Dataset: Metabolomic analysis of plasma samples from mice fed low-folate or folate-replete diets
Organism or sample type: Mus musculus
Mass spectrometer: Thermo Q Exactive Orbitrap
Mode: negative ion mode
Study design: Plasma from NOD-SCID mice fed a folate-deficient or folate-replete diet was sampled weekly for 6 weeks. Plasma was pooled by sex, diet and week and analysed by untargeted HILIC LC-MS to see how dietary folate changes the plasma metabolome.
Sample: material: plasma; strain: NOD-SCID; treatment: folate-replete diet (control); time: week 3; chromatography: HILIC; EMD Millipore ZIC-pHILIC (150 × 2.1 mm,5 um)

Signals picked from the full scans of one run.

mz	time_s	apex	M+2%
145.051	347	6.9e4	-
148.991	347	6.0e4	-
187.031	348	1.7e5	-
289.986	348	1.7e5	-
100.986	348	1.6e5	-
187.109	348	1.4e5	-
132.092	348	1.0e5	-
242.101	348	9.5e4	-
223.040	348	8.1e4	-
179.956	348	7.2e4	-
226.969	348	6.8e4	-
186.115	348	5.2e4	-
116.935	349	2.3e5	-
925.715	349	7.5e4	-
170.119	349	7.1e4	-
248.974	349	6.6e4	-
91.040	349	5.9e4	-
172.019	349	5.6e4	-
107.050	349	4.4e4	-
243.018	350	1.9e5	-
187.054	350	1.4e5	-
203.869	350	8.0e4	-
188.940	350	6.9e4	-
301.057	350	6.1e4	-
151.040	351	2.3e5	-
168.050	351	1.9e5	-
187.113	351	1.0e5	-
260.918	351	6.4e4	-
187.071	351	5.1e4	-
355.099	351	4.2e4	-
241.145	351	3.2e4	-
89.033	352	1.7e5	-
162.960	352	7.0e4	-
872.602	352	7.0e4	-
320.896	352	6.9e4	-
199.000	352	6.7e4	-
285.800	352	5.7e4	-
185.869	352	4.8e4	-
204.914	352	4.6e4	-
89.004	354	1.9e5	-
821.578	354	5.6e4	-
106.041	354	4.1e4	-
137.941	354	3.4e4	-
205.010	354	3.3e4	-
194.869	355	3.8e5	-
73.030	355	2.0e5	-
200.105	355	7.5e4	-
844.577	355	6.2e4	-
377.143	355	4.6e4	-
275.936	355	4.2e4	-
843.564	355	3.6e4	-
167.058	356	2.4e5	-
270.102	356	7.0e4	-
184.098	356	5.3e4	-
133.087	356	4.8e4	-
340.925	356	3.7e4	-
228.932	356	3.6e4	-
144.976	356	3.5e4	-
236.954	356	3.2e4	-
194.046	357	4.5e4	-
470.009	357	4.3e4	-
134.047	357	3.6e4	-
161.885	358	6.3e4	-
202.109	358	5.3e4	-
313.931	359	2.0e5	-
273.077	359	1.2e5	-
159.887	359	1.1e5	-
89.003	359	9.7e4	-
186.906	359	5.7e4	-
339.928	359	4.9e4	-
251.032	359	4.8e4	-
146.966	361	2.6e5	-
235.954	362	2.5e5	-
150.921	362	6.3e4	-
215.065	363	6.0e4	-
324.073	364	5.7e4	-
444.199	364	4.3e4	-
248.060	365	7.5e4	-
235.040	365	5.0e4	-
866.561	367	3.8e4	-
132.092	367	3.6e4	-
196.867	368	3.6e5	-
130.092	368	5.0e4	-
227.794	368	3.7e4	-
334.028	368	3.7e4	-
304.053	369	1.5e5	-
136.101	369	1.2e5	-
130.082	369	6.7e4	-
208.098	369	3.2e4	-
130.093	370	7.1e4	-
122.073	370	6.9e4	-
166.062	370	6.5e4	-
311.070	370	5.8e4	-
130.083	370	5.7e4	-
130.081	370	5.1e4	-
128.072	370	4.5e4	-
557.138	370	3.8e4	-
173.009	371	1.3e5	-
181.037	371	7.3e4	-
268.071	371	6.1e4	-
219.078	371	5.9e4	-
343.064	371	5.8e4	-
206.972	371	3.8e4	-
157.013	371	3.8e4	-
131.085	371	3.6e4	-
448.029	371	3.5e4	-
351.057	371	3.3e4	-
243.135	371	3.3e4	-
340.028	371	3.2e4	-
289.056	372	2.4e5	-
116.035	372	1.6e5	-
178.073	372	1.4e5	-
478.162	372	1.1e5	-
406.135	372	9.6e4	-
154.062	372	8.2e4	-
330.070	372	5.7e4	-
535.155	372	4.7e4	-
329.049	372	4.7e4	-
456.118	372	3.7e4	-
235.122	372	3.5e4	-
119.035	374	3.4e5	-
169.018	374	8.2e4	-
239.060	374	4.9e4	-
111.020	376	2.9e5	-
236.060	377	5.1e4	-
190.010	377	4.6e4	-
418.099	377	4.3e4	-
151.007	377	4.1e4	-
133.051	377	3.4e4	-
449.025	378	1.3e5	-
320.162	378	1.1e5	-
230.115	378	5.9e4	-
125.061	378	3.8e4	-
161.046	379	1.9e5	-
217.083	379	1.2e5	-
396.117	379	1.1e5	-
339.124	379	9.7e4	-
226.802	379	7.7e4	-
299.069	379	6.3e4	-
141.092	379	5.0e4	-
225.088	379	3.7e4	-
225.934	379	3.6e4	-
182.050	379	3.3e4	-
313.737	379	3.3e4	-
215.838	381	1.4e5	-
300.987	381	1.3e5	-
493.146	381	1.2e5	-
224.804	381	1.2e5	-
150.017	381	1.1e5	-
100.041	381	6.5e4	-
295.770	381	5.8e4	-
318.997	381	4.1e4	-
527.002	381	3.7e4	-
342.136	381	3.2e4	-
188.037	381	3.2e4	-
704.237	381	3.2e4	-
118.041	381	3.2e4	-
322.010	382	2.9e5	-
289.141	382	1.2e5	-
279.060	382	1.2e5	-
303.998	382	8.4e4	-
217.836	382	6.8e4	-
297.769	382	5.4e4	-
131.010	382	5.0e4	-
203.161	382	5.0e4	-
74.025	382	4.6e4	-
565.197	382	4.3e4	-
324.006	382	4.1e4	-
126.905	383	1.6e5	-
303.001	383	1.2e5	-
218.046	383	1.2e5	-
330.997	383	1.0e5	-
223.009	383	7.9e4	-
580.181	383	7.8e4	-
169.087	383	5.6e4	-
158.127	383	5.5e4	-
452.141	383	4.5e4	-
376.090	383	4.5e4	-
167.108	383	4.4e4	-
157.077	383	4.2e4	-
481.022	383	4.1e4	-
141.003	383	3.9e4	-
380.979	383	3.7e4	-
282.110	383	3.5e4	-
416.167	383	3.5e4	-
222.013	383	3.2e4	-
218.967	383	3.2e4	-
203.070	384	1.0e5	-
221.155	384	7.1e4	-
887.566	384	7.0e4	-
360.124	384	6.7e4	-
117.054	384	6.3e4	-
130.066	384	5.5e4	-
211.098	384	5.4e4	-
257.078	384	4.2e4	-
242.104	384	4.2e4	-
224.093	384	3.4e4	-
518.850	384	3.2e4	-
407.173	385	3.8e5	-
142.066	385	3.2e5	-
